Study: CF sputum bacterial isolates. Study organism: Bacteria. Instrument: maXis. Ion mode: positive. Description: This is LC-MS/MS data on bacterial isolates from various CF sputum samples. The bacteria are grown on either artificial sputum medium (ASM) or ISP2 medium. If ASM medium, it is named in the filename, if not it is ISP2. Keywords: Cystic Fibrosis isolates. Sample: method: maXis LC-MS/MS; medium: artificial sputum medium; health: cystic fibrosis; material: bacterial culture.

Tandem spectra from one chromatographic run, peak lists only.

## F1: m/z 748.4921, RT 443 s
over 30% | 385.2324 / 386.2352
5 to 30% | 184.0707 / 195.0075 / 385.2839 / 387.2458 / 388.2447 / 605.5569 / 606.5522
up to 5% | 177.1007 / 185.0787 / 225.0879 / 284.2891 / 352.6953 / 366.8687 / 378.2939 / 379.2302 / 383.2119 / 388.1911 / 389.3273 / 397.3530 / 415.0228 / 455.3707 / 470.2779 / 625.0714 / 659.2914 / 745.5300

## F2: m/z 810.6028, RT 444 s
over 30% | 184.0685
5 to 30% | 116.0761 / 128.9480 / 133.9687 / 152.8183 / 185.0732 / 226.9480 / 265.9567 / 288.9187 / 289.1672 / 376.9594 / 385.1734 / 388.2501 / 418.8740 / 421.2267 / 423.3282 / 438.3469 / 449.3577 / 461.2825 / 528.2531 / 586.9769 / 606.5431 / 744.2376 / 749.4517 / 751.3538 / 769.3972 / 808.5965 / 810.5981

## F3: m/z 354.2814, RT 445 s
over 30% | 354.2772
5 to 30% | 92.8597 / 105.0658 / 111.0743 / 113.0689 / 122.0919 / 132.9733 / 142.0597 / 149.0491 / 159.0610 / 172.0691 / 179.1398 / 183.0892 / 186.0889 / 219.1988 / 225.0415 / 256.1175 / 308.3045 / 329.8737 / 336.1437 / 349.2159 / 352.2562
up to 5% | 75.0445 / 131.0758 / 202.1047 / 227.0217 / 286.9890 / 336.1693

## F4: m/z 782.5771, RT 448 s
over 30% | 146.9751 / 184.0680 / 599.5005 / 723.5027 / 782.5701
5 to 30% | 120.0602 / 129.0812 / 186.0733 / 221.1235 / 226.9512 / 230.1455 / 267.1649 / 270.1814 / 337.2791 / 341.2919 / 353.2670 / 462.1030 / 485.1838 / 522.0795 / 530.2987 / 543.0654 / 577.5192 / 592.2615 / 601.5195 / 690.5016 / 716.4892 / 724.4935 / 725.5138

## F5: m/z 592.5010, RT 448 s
over 30% | 184.0704 / 298.3055 / 299.3098 / 306.1459 / 321.1978 / 539.0208 / 554.3714
5 to 30% | 256.2131 / 273.2115 / 286.1571 / 287.9706 / 300.2842 / 316.3116 / 335.2477 / 337.1184 / 370.2373 / 385.2825 / 388.9778 / 440.8286 / 443.5228 / 470.3596 / 479.3337 / 490.1661 / 494.8020 / 547.3765 / 550.4109 / 561.3777 / 574.5063

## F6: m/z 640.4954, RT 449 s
over 30% | 385.2303
5 to 30% | 141.1033 / 282.9888 / 307.2216 / 339.2865 / 384.7044 / 386.2352 / 387.2432 / 457.1212 / 552.3589
up to 5% | 264.2590 / 279.2494 / 313.2709 / 327.2484 / 339.2264 / 349.2288 / 355.2591 / 382.3202 / 397.2673 / 467.2967 / 479.3206 / 526.0875 / 585.4302 / 607.8124 / 638.4239

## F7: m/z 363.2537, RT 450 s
over 30% | 149.0177 / 150.0206
5 to 30% | 78.9993 / 90.9712 / 107.8499 / 121.0214 / 122.0215 / 142.9931 / 150.9839 / 167.0278 / 182.0944 / 191.0867 / 199.1457 / 207.0503 / 210.9101 / 232.2085 / 279.0998 / 286.1604 / 300.1255 / 303.0762 / 309.3288 / 311.0808 / 320.9339 / 323.2083 / 335.0794 / 337.0671 / 337.2060 / 361.7344

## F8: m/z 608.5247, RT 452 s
over 30% | 184.0691 / 278.2400 / 353.2632 / 354.2673
5 to 30% | 78.1051 / 133.0843 / 135.1084 / 149.1218 / 185.0702 / 213.1144 / 265.2072 / 276.9399 / 289.9148 / 301.0738 / 301.1567 / 302.0135 / 307.2918 / 343.1870 / 351.2874 / 410.1604 / 410.7166 / 434.3107 / 441.7599 / 507.3555 / 520.1940 / 530.1376 / 531.5678 / 577.3798

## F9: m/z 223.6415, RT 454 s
over 30% | 130.9953 / 149.0041
5 to 30% | 95.0796 / 100.9849 / 103.0145 / 112.9885 / 121.1198 / 123.0522 / 123.1096 / 131.9976 / 135.0414 / 151.9118 / 160.1195 / 161.0978 / 169.0988 / 177.8638 / 181.0702 / 197.1236 / 222.1245

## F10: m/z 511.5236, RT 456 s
over 30% | 256.2591
5 to 30% | 112.0189 / 231.1381 / 240.1413 / 257.2623 / 331.2157
up to 5% | 130.9995 / 223.0435 / 313.2113 / 350.2563 / 387.2396

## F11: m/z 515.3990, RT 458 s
over 30% | 350.2555 / 350.7558
5 to 30% | 130.0438 / 181.1213 / 185.1302 / 231.1347 / 233.1465 / 276.1332 / 304.2519 / 305.2800 / 309.6722 / 313.2694 / 351.2568 / 351.7562 / 352.2470 / 353.2598 / 359.2614 / 359.7583 / 385.2477 / 438.2387 / 453.3437 / 477.2282 / 478.3328 / 495.3513 / 513.3839
up to 5% | 193.1911 / 355.4207 / 482.3268

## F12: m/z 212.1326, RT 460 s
over 30% | 98.9682 / 100.9831 / 130.9956 / 149.0087 / 150.0126 / 167.0177 / 179.1267 / 184.0948 / 196.1001
5 to 30% | 45.9400 / 95.0739 / 113.9572 / 119.0010 / 124.1074 / 132.9918 / 143.0647 / 185.0988 / 197.0625

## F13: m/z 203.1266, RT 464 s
over 30% | 110.0408 / 123.0589 / 131.0849 / 132.0708 / 139.0006 / 142.0431 / 146.0186 / 151.0719 / 162.0817 / 163.9437 / 166.0598 / 170.1193 / 170.1561 / 171.0995 / 172.8293 / 173.1041 / 174.0188 / 179.1219 / 184.0617 / 188.1325
5 to 30% | 107.0764 / 115.0391 / 121.0323 / 156.0272 / 166.0418 / 172.0194

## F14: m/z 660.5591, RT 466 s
over 30% | 379.2786
5 to 30% | 304.2604 / 380.2835 / 381.2829
up to 5% | 415.1690

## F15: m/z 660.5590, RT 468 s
over 30% | 379.2792
5 to 30% | 133.0864 / 138.0519 / 184.0656 / 228.1451 / 242.0511 / 244.1388 / 299.1606 / 304.2580 / 304.2890 / 305.2635 / 323.1777 / 324.1812 / 325.1957 / 337.2059 / 344.6993 / 346.6783 / 349.2046 / 380.2823 / 381.2951 / 395.2651 / 471.2288 / 486.3315 / 490.2397 / 495.2611 / 512.3503 / 551.3527
up to 5% | 320.1922

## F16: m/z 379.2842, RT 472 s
over 30% | 149.0168 / 232.0720 / 319.1922 / 337.2031 / 338.2073 / 352.1604 / 355.2094
5 to 30% | 97.0903 / 110.9651 / 114.0143 / 122.8800 / 130.9985 / 136.9276 / 140.8172 / 153.0000 / 191.9923 / 204.0777 / 205.0766 / 233.0761 / 250.0812 / 290.0943 / 321.2026 / 340.2224 / 348.1732 / 353.1729 / 365.1399 / 377.1710 / 377.3181

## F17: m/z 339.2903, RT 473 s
over 30% | 167.0349 / 319.1875 / 337.2015
5 to 30% | 51.9395 / 112.0261 / 121.9444 / 123.1073 / 130.9977 / 139.0051 / 143.9820 / 153.0526 / 156.9759 / 162.9997 / 178.9665 / 183.0323 / 184.0431 / 185.0648 / 203.0509 / 205.0509 / 207.0501 / 211.0803 / 219.0512 / 222.0917 / 283.2830 / 289.9724 / 304.2183 / 320.1925 / 321.2030

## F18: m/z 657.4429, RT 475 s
over 30% | 267.1187 / 323.1798 / 415.1770 / 416.1777 / 471.2446 / 527.2971
5 to 30% | 71.0637 / 107.0230 / 156.9807 / 177.1165 / 195.0816 / 219.1676 / 251.1967 / 267.0674 / 268.1287 / 284.2924 / 288.1936 / 296.1272 / 313.2957 / 324.1817 / 376.7314 / 399.2418 / 433.1898 / 434.1964 / 489.2416 / 528.3002 / 529.3107 / 581.2404

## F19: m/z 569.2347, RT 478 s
over 30% | 95.0777 / 112.0894 / 137.1444 / 163.1397 / 173.0725 / 184.0675 / 229.0361 / 255.1251 / 264.2776 / 309.1645 / 339.2111 / 363.1928 / 377.1871 / 383.3791 / 421.2510 / 423.2460 / 443.2965 / 477.1770 / 567.2697 / 567.3851
5 to 30% | 253.1428 / 262.1353 / 319.0939 / 354.2324 / 391.2766 / 415.3266 / 462.2784 / 566.4086

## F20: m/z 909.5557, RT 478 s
over 30% | 553.2535
5 to 30% | 107.0374 / 129.9825 / 277.1357 / 277.1787 / 315.1860 / 385.2591 / 429.0946 / 432.0670 / 493.7625 / 531.4218 / 537.5207 / 553.3460 / 554.1348 / 554.2592 / 555.2590 / 556.2655 / 575.5273 / 582.2671 / 606.2880 / 647.5991 / 656.2245 / 687.9423 / 763.3932 / 809.4788 / 822.5730 / 895.6172
up to 5% | 219.0074

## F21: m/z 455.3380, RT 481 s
over 30% | 124.9974 / 141.0557 / 153.1180 / 156.1115 / 173.0357 / 178.1555 / 184.0754 / 194.9977 / 206.9297 / 209.1998 / 213.0329 / 256.2348 / 275.0688 / 281.2138 / 298.2495 / 299.1882 / 310.0635 / 313.1893 / 327.3053 / 328.1444 / 332.8863 / 337.1972 / 349.2466 / 358.2232 / 380.2449 / 426.1685 / 440.2722 / 445.3421

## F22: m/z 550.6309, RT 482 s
over 30% | 550.6262
5 to 30% | 111.0365 / 119.0768 / 123.1140 / 141.1575 / 155.0941 / 163.1167 / 173.1040 / 184.0649 / 184.0865 / 213.1610 / 255.1217 / 276.2320 / 279.0099 / 281.9955 / 285.1381 / 298.0266 / 302.0345 / 308.9124 / 311.0913 / 313.0524 / 339.2036 / 341.3138 / 419.2563 / 421.2466 / 449.3065 / 479.3226 / 548.3931

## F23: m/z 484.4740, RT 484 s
over 30% | 228.2269 / 241.2122 / 283.2593 / 284.2647 / 484.4694
5 to 30% | 147.1099 / 160.0920 / 168.0748 / 202.0765 / 227.1990 / 229.2338 / 242.2160 / 246.2444 / 255.2277 / 255.8216 / 256.2301 / 256.2555 / 257.2690 / 258.2746 / 270.2761 / 283.2970 / 288.1835 / 354.8882 / 412.3803 / 426.2271 / 442.2494 / 478.5502 / 481.4270

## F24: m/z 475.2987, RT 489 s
over 30% | 251.0428 / 307.1049 / 363.1705 / 364.1759
5 to 30% | 136.9163 / 170.9046 / 181.8021 / 184.0679 / 189.1036 / 225.1537 / 239.1142 / 252.0412 / 269.1296 / 307.2367 / 308.1014 / 313.1902 / 313.2712 / 319.2435 / 363.2083 / 374.7417 / 387.2301 / 400.2137 / 405.1522 / 428.0117 / 428.2752 / 458.2027 / 473.3816 / 473.5064

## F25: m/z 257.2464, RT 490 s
over 30% | 95.0847 / 96.9925 / 97.0572 / 117.0858 / 121.0718 / 123.1076 / 137.0537 / 175.0547 / 188.0636 / 198.1056 / 237.1370
5 to 30% | 93.0612 / 131.1010 / 183.9572 / 187.0953

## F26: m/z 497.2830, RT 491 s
over 30% | 441.2165 / 442.2185 / 497.2769
5 to 30% | 97.0925 / 109.0972 / 130.0529 / 143.1075 / 159.0741 / 169.0396 / 184.0668 / 206.1126 / 213.0626 / 225.1211 / 269.0709 / 283.2585 / 296.2163 / 299.1822 / 309.2541 / 325.3080 / 342.3074 / 343.1730 / 352.3181 / 371.2604 / 405.3284 / 420.3167 / 433.4041 / 495.3203 / 495.5506

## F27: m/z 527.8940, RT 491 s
over 30% | 321.2113 / 339.2148 / 357.2304 / 399.7615 / 478.3269
5 to 30% | 97.1003 / 119.0596 / 165.1587 / 170.1122 / 185.0273 / 225.0940 / 235.2413 / 243.2172 / 255.1380 / 256.2610 / 270.1980 / 295.2041 / 296.1239 / 301.2195 / 322.2202 / 339.1747 / 400.2704 / 409.2914 / 479.3344 / 504.3411 / 505.3867 / 508.4178 / 525.3435

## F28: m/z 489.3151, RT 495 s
over 30% | 489.3082
5 to 30% | 114.0314 / 133.0764 / 166.0828 / 182.0487 / 212.2412 / 236.1970 / 307.1107 / 326.2520 / 360.1505 / 363.1699 / 364.1742 / 432.3397 / 462.1711 / 486.2797 / 487.2278
up to 5% | 132.9113 / 184.0730 / 200.1904 / 202.1945 / 205.0397 / 221.2269 / 299.2506 / 346.1828 / 421.2221 / 423.2989 / 443.3004 / 474.2896

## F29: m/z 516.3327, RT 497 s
over 30% | 202.1201 / 248.1246 / 456.3041 / 516.3264
5 to 30% | 132.0412 / 149.0568 / 174.1187 / 178.1400 / 184.0681 / 203.0996 / 203.1299 / 220.1259 / 221.1324 / 241.0932 / 250.1322 / 266.1341 / 277.0197 / 289.1096 / 299.0685 / 344.1780 / 380.1915 / 404.2017 / 404.3088 / 450.3449 / 451.3968 / 457.3164 / 478.2541 / 501.4225

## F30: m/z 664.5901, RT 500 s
over 30% | 381.2960
5 to 30% | 306.2725 / 307.2758 / 382.2990

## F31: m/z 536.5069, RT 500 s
over 30% | 256.2597 / 307.2609 / 536.4991
5 to 30% | 99.0767 / 147.1123 / 177.1245 / 179.1347 / 184.0652 / 212.2328 / 216.1345 / 227.2123 / 247.2457 / 249.1397 / 254.8108 / 255.1221 / 257.2142 / 257.2668 / 260.1713 / 274.2706 / 276.1266 / 285.0041 / 297.2582 / 308.2641 / 337.2502 / 377.2594 / 439.2680 / 439.7477 / 469.3595

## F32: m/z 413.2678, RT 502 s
over 30% | 109.0537 / 119.0768 / 130.1571 / 141.1599 / 152.0713 / 170.8393 / 170.9980 / 189.0130 / 191.0178 / 202.0480 / 209.1799 / 210.8695 / 280.0677 / 280.2009 / 283.8058 / 301.1430 / 319.1008 / 350.3039 / 369.2003 / 398.3842
5 to 30% | 215.1642 / 272.7971 / 302.1313 / 351.0154 / 353.0424 / 360.2864 / 364.2018 / 411.3380

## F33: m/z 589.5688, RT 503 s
over 30% | 284.2939 / 306.2731
5 to 30% | 129.0836 / 175.0652 / 176.0300 / 197.1016 / 200.1270 / 236.0017 / 263.1253 / 269.2634 / 270.1783 / 273.1493 / 281.1546 / 285.2981 / 307.2729 / 313.1697 / 318.6959 / 369.1912 / 403.7477 / 412.2915 / 439.1012 / 441.3177 / 478.3676 / 531.3351 / 586.4656 / 586.5818 / 587.4750 / 587.5488

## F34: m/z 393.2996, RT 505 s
over 30% | 149.0182
5 to 30% | 118.0781 / 119.0791 / 121.0171 / 123.1097 / 150.0274 / 151.0280 / 167.0330 / 171.0476 / 175.1441 / 183.0650 / 204.0867 / 204.1265 / 208.1340 / 215.1732 / 263.1510 / 283.1864 / 295.1249 / 341.2369 / 346.9684 / 374.3179 / 391.3043

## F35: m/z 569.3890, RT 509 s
over 30% | 279.1903 / 329.1742
5 to 30% | 280.1928 / 281.1982 / 313.1791 / 314.1768 / 328.1258 / 328.1769 / 330.1778 / 331.1731 / 569.3805
up to 5% | 146.9075 / 149.8423 / 444.4081

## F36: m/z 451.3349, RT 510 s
over 30% | 405.3253 / 406.3294 / 433.3187
5 to 30% | 129.1267 / 159.0592 / 159.1119 / 171.1259 / 184.9870 / 276.1203 / 282.8221 / 298.1270 / 318.1606 / 326.2492 / 328.9319 / 336.2393 / 346.1467 / 347.2432 / 363.0191 / 363.1935 / 381.2986 / 385.1349 / 401.1898 / 407.3319 / 409.2919 / 434.3159 / 434.3578 / 436.8908 / 448.4857

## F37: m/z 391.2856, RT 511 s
over 30% | 149.0169
5 to 30% | 75.0169 / 93.9675 / 121.0171 / 121.0324 / 122.0986 / 127.0011 / 150.0238 / 152.9511 / 154.9309 / 163.1398 / 166.0497 / 188.9805 / 189.0166 / 217.1448 / 253.1525 / 288.2613 / 298.1095 / 321.2265 / 340.1244 / 349.2514 / 366.2327 / 389.1664 / 389.3431 / 389.7279
up to 5% | 342.9150

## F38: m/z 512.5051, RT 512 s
over 30% | 256.2592 / 283.2603 / 512.4987
5 to 30% | 129.9802 / 140.0983 / 144.0826 / 152.1512 / 166.1778 / 175.0598 / 208.2259 / 228.2255 / 241.7583 / 242.2204 / 251.3102 / 256.0826 / 257.2612 / 261.1570 / 269.2423 / 270.2714 / 274.2720 / 284.2613 / 285.2692 / 310.2780 / 336.3737 / 338.3360 / 396.3184 / 413.2640 / 456.1775

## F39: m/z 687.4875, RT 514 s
over 30% | 47.9701 / 106.9426 / 120.0623 / 132.9847 / 144.9746 / 168.0539 / 184.0784 / 204.0808 / 259.0710 / 266.2776 / 282.2751 / 301.1396 / 313.2687 / 319.2197 / 329.3176 / 332.1793 / 339.2145 / 343.2830 / 362.2091 / 425.2660 / 482.0858 / 502.5276 / 551.1389 / 619.5170 / 662.8867 / 685.4631 / 685.5696 / 687.4811

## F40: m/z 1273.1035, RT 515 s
over 30% | 760.5811 / 761.5836 / 762.5938
5 to 30% | 184.0720 / 429.2838 / 512.5062 / 513.4956 / 572.3809 / 596.9571 / 605.5626 / 662.4666 / 688.4740 / 719.4525 / 735.5885 / 746.5775 / 756.5641 / 763.6157 / 782.5754 / 783.5547 / 790.5483 / 809.5868 / 867.5491 / 913.7838 / 917.4862 / 1003.5031 / 1214.0369 / 1216.2700 / 1216.4921

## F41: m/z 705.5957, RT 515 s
over 30% | 184.0675
5 to 30% | 89.8625 / 98.9756 / 131.0611 / 156.8234 / 159.1140 / 166.0904 / 169.8707 / 177.1136 / 182.8548 / 185.0708 / 239.1476 / 247.2503 / 247.7773 / 281.2709 / 310.0674 / 388.2401 / 414.2726 / 429.0736 / 435.2817 / 449.3612 / 458.3211 / 460.2697 / 563.4954 / 582.3529 / 592.2900 / 607.3852 / 624.7223

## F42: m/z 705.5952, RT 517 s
over 30% | 184.0682
5 to 30% | 82.0415 / 97.9057 / 98.9797 / 116.1167 / 133.0819 / 139.0945 / 144.0467 / 166.0829 / 177.1119 / 185.0732 / 186.0760 / 188.0938 / 219.1281 / 223.1251 / 289.1874 / 311.2495 / 346.1534 / 353.2521 / 376.2063 / 469.3677 / 471.3223 / 478.3281 / 539.6816 / 563.4929 / 564.5035 / 635.3798 / 702.4548

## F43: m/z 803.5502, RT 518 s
over 30% | 184.0685 / 413.2618
5 to 30% | 146.9752 / 168.0319 / 179.1423 / 341.4201 / 376.2444 / 397.2253 / 413.1394 / 413.3538 / 414.2666 / 415.2686 / 435.8088 / 445.2879 / 494.8102 / 506.3119 / 507.3690 / 529.3593 / 552.5032 / 599.4921 / 741.4653 / 749.5079 / 782.5717 / 784.6130 / 800.6096 / 801.4711
up to 5% | 285.3395 / 352.2389

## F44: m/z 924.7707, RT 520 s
over 30% | 534.4866 / 535.4842 / 591.5297 / 922.0147
5 to 30% | 141.1199 / 142.1167 / 184.0684 / 202.0907 / 221.1326 / 272.1933 / 373.6794 / 413.2646 / 465.2221 / 474.4203 / 481.9074 / 507.3431 / 535.5322 / 536.4898 / 537.4980 / 560.5068 / 565.3542 / 782.5609 / 783.5644 / 785.5861 / 919.4715 / 922.1354 / 922.6535 / 923.0126

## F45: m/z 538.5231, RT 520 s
over 30% | 256.2600 / 257.2627 / 309.2782 / 538.5185
5 to 30% | 103.1299 / 169.1718 / 171.7982 / 219.2111 / 251.1570 / 252.1731 / 256.2965 / 258.2638 / 274.2716 / 275.2781 / 281.2485 / 283.1067 / 301.1452 / 309.0267 / 310.2828 / 313.1688 / 314.1809 / 321.2069 / 339.2178 / 365.1909 / 478.3109 / 478.3554 / 535.4892 / 536.6092

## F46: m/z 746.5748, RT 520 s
over 30% | 184.0680 / 605.5497 / 606.5553
5 to 30% | 103.1097 / 109.0935 / 124.9986 / 130.0894 / 138.0456 / 186.0697 / 195.0001 / 265.2534 / 286.2689 / 288.9175 / 340.2901 / 353.3013 / 360.2272 / 385.2380 / 386.2336 / 386.9880 / 387.3404 / 413.2621 / 414.2731 / 421.2669 / 451.4191 / 507.3037 / 602.6053 / 607.5534 / 608.5627

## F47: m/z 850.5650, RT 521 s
over 30% | 184.0670 / 782.5751 / 783.5772
5 to 30% | 126.0479 / 184.1006 / 204.0828 / 205.1002 / 341.1789 / 458.3142 / 465.2659 / 491.3353 / 495.3035 / 503.3725 / 505.3518 / 508.4471 / 551.5144 / 570.3285 / 615.9785 / 673.4570 / 684.2962 / 684.4107 / 739.5571 / 784.5662 / 785.5693 / 798.4525 / 842.9390 / 848.3831 / 850.5634

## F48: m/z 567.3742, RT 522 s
over 30% | 277.1736 / 279.1893 / 327.1569 / 329.1730
5 to 30% | 278.1778 / 280.1887 / 313.1764 / 328.1642 / 330.1752 / 567.3683

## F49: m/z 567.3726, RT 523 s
over 30% | 277.1747 / 327.1570
5 to 30% | 278.1780 / 279.1878 / 280.1926 / 288.1928 / 313.1757 / 328.1563 / 329.1671 / 567.3669
up to 5% | 370.2599

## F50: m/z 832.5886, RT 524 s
over 30% | 184.0673 / 832.5864
5 to 30% | 47.0007 / 84.9008 / 288.2878 / 366.3273 / 399.7673 / 424.2859 / 427.2715 / 428.2818 / 429.0736 / 432.2569 / 435.2983 / 445.3049 / 477.2013 / 493.2671 / 507.3199 / 513.2297 / 534.3422 / 553.2659 / 649.5199 / 653.2864 / 678.3788 / 707.4269 / 773.5162 / 774.5002 / 815.5858 / 830.7319

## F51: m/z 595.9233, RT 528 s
over 30% | 160.0242 / 178.1031 / 184.0683 / 185.0735 / 221.1327 / 232.1270 / 283.2269 / 309.3224 / 314.1629 / 314.2405 / 339.2146 / 339.2995 / 341.3439 / 353.2114 / 369.1858 / 392.3208 / 399.7643 / 405.2846 / 462.7625 / 463.3007 / 477.3024 / 479.3431 / 504.3416 / 507.2583 / 538.2736 / 592.4658 / 593.3111 / 593.4783
